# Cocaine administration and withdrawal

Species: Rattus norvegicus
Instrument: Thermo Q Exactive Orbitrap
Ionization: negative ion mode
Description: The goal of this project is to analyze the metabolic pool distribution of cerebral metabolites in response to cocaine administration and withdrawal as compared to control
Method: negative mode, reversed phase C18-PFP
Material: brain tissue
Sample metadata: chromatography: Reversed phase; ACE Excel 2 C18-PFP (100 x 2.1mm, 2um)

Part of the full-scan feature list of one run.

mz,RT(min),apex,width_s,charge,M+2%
766.9,0.66,1.5e4,2,-,-
947.9,0.66,1.4e4,7,-,-
416.0,0.66,1.3e4,4,-,-
459.9,0.66,1.3e4,3,-,-
598.9,0.66,1.3e4,4,-,-
270.1,0.67,3.7e4,2,-,-
231.1,0.67,3.6e4,3,-,-
277.0,0.67,3.5e4,3,-,-
410.0,0.67,2.8e4,4,-,-
226.0,0.67,2.5e4,3,-,-
116.1,0.67,2.4e4,3,-,-
558.9,0.67,2.4e4,4,-,-
302.2,0.67,2.3e4,4,-,-
177.1,0.67,2.3e4,3,-,-
102.1,0.67,2.2e4,3,-,-
414.1,0.67,2.2e4,4,-,-
433.1,0.67,1.9e4,6,-,-
572.0,0.67,1.7e4,4,-,-
153.1,0.67,1.5e4,5,-,-
600.0,0.67,1.5e4,2,-,-
567.1,0.67,1.4e4,4,-,-
122.2,0.67,1.1e4,2,-,-
443.0,0.68,3.7e4,3,-,-
274.1,0.68,3.7e4,2,-,-
151.1,0.68,3.1e4,2,-,-
321.0,0.68,3.1e4,3,-,-
228.1,0.68,2.9e4,2,-,-
103.1,0.68,2.6e4,2,-,-
203.0,0.68,2.4e4,4,-,-
217.0,0.68,2.2e4,1,-,-
892.8,0.68,2.1e4,1,-,-
159.0,0.68,1.9e4,7,-,-
459.0,0.68,1.8e4,4,-,-
194.2,0.68,1.7e4,2,-,-
923.7,0.68,1.7e4,6,-,-
788.9,0.68,1.7e4,1,-,-
239.0,0.68,1.5e4,2,-,-
175.1,0.68,1.2e4,2,-,-
809.7,0.68,3.3e4,3,-,-
392.0,0.68,3.2e4,1,-,-
